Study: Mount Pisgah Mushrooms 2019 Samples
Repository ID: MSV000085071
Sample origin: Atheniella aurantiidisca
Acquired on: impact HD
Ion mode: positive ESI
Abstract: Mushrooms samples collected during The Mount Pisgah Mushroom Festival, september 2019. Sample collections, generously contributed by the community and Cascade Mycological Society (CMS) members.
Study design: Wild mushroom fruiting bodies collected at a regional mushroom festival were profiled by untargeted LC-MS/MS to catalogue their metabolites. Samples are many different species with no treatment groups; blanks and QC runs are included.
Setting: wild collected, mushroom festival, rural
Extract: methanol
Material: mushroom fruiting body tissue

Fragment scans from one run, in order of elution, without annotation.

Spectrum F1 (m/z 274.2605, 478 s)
88.045   0.08; 106.060   0.11; 131.060   0.04; 218.091   0.04; 230.115   0.04; 254.231   0.04; 256.248   0.30; 274.260   1.00

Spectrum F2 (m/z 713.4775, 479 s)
124.910   0.07; 135.093   0.05; 140.990   0.10; 142.922   0.05; 239.219   0.08; 263.225   0.07; 306.267   0.09; 325.202   0.17; 335.209   0.10; 411.242   0.23; 412.243   0.05; 437.198   0.12; 443.233   0.12; 461.199   0.24; 462.202   0.05; 575.503   1.00; 576.506   0.24; 599.505   0.06; 601.525   0.05; 685.450   0.09; 686.453   0.04; 713.475   0.48

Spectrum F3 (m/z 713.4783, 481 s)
95.056   0.06; 124.911   0.05; 239.222   0.05; 263.221   0.07; 306.268   0.07; 309.266   0.05; 325.201   0.10; 335.212   0.05; 337.262   0.06; 411.242   0.18; 437.198   0.13; 443.239   0.06; 461.200   0.32; 462.212   0.05; 575.501   1.00; 576.508   0.21; 577.506   0.06; 599.505   0.09; 685.447   0.05; 710.602   0.05; 711.590   0.05; 713.476   0.23

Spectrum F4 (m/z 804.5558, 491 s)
86.065   0.13; 109.071   0.04; 132.076   0.05; 146.957   1.00; 164.970   0.05; 263.224   0.04; 359.133   0.05; 465.233   0.07; 599.505   0.29; 600.506   0.12; 621.485   0.89; 622.488   0.44; 623.491   0.13; 717.443   0.11; 718.455   0.05; 745.481   0.66; 746.488   0.33; 747.487   0.13; 801.584   0.37; 802.524   0.04; 802.592   0.20; 804.557   0.94

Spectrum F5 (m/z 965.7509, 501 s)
135.094   0.02; 367.172   0.01; 367.234   0.09; 368.238   0.04; 369.246   0.02; 599.506   0.02; 662.597   0.02; 683.496   0.02; 685.509   0.09; 686.512   0.03; 687.510   0.01; 804.552   0.02; 961.765   0.02; 962.718   0.02; 962.778   0.02; 963.704   0.03; 963.778   0.05; 963.867   0.01; 965.750   1.00

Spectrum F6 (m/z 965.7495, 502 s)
176.046   0.02; 301.217   0.02; 367.238   0.06; 368.243   0.02; 599.503   0.02; 685.509   0.07; 686.516   0.05; 761.403   0.01; 804.559   0.02; 961.738   0.01; 962.709   0.04; 963.746   0.04; 965.749   1.00

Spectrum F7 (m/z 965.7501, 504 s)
182.077   0.04; 184.051   0.03; 365.227   0.04; 367.236   0.06; 368.235   0.03; 621.492   0.04; 683.492   0.03; 685.498   0.10; 686.506   0.07; 804.557   0.04; 812.519   0.03; 961.746   0.04; 962.752   0.03; 963.717   0.05; 963.795   0.04; 965.748   1.00

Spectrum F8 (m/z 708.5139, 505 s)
377.313   0.02; 383.135   0.02; 433.302   0.08; 439.196   0.10; 440.205   0.07; 495.264   0.70; 496.265   0.22; 497.268   0.05; 551.327   0.95; 552.329   0.43; 553.332   0.07; 597.485   0.03; 607.391   1.00; 608.395   0.44; 609.398   0.05; 663.455   0.89; 664.458   0.45; 665.456   0.13; 666.456   0.02; 705.626   0.02; 706.605   0.02; 708.512   0.04

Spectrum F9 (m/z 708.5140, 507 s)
383.135   0.03; 433.301   0.06; 439.197   0.13; 440.206   0.03; 495.262   0.82; 496.268   0.22; 497.266   0.05; 551.327   0.93; 552.330   0.36; 553.334   0.09; 607.391   1.00; 608.396   0.43; 609.396   0.08; 663.457   0.71; 664.458   0.39; 665.464   0.09; 708.507   0.03

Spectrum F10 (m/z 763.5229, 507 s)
101.041   1.00; 102.041   0.05; 102.100   0.08; 104.077   0.07; 163.984   0.10; 498.376   0.16; 499.377   0.04; 504.246   0.04; 575.502   0.42; 576.509   0.08; 577.512   0.04; 583.470   0.05; 601.518   0.05; 621.481   0.07; 624.503   0.04; 629.448   0.06; 630.452   0.05; 760.490   0.24; 760.618   0.25; 761.399   0.04; 761.497   0.18; 761.621   0.23

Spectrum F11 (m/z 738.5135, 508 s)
74.062   0.46; 120.938   0.48; 124.908   0.20; 163.986   1.00; 459.184   0.56; 461.201   0.97; 495.269   0.23; 551.326   0.37; 575.502   0.54; 576.510   0.27; 597.485   0.72; 598.484   0.26; 599.502   0.61; 600.514   0.22; 607.395   0.32; 663.452   0.37; 664.454   0.21; 695.467   0.29; 696.481   0.22; 735.595   0.44; 736.603   0.30; 738.507   0.61

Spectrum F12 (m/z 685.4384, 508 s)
553.334   0.01; 685.438   1.00
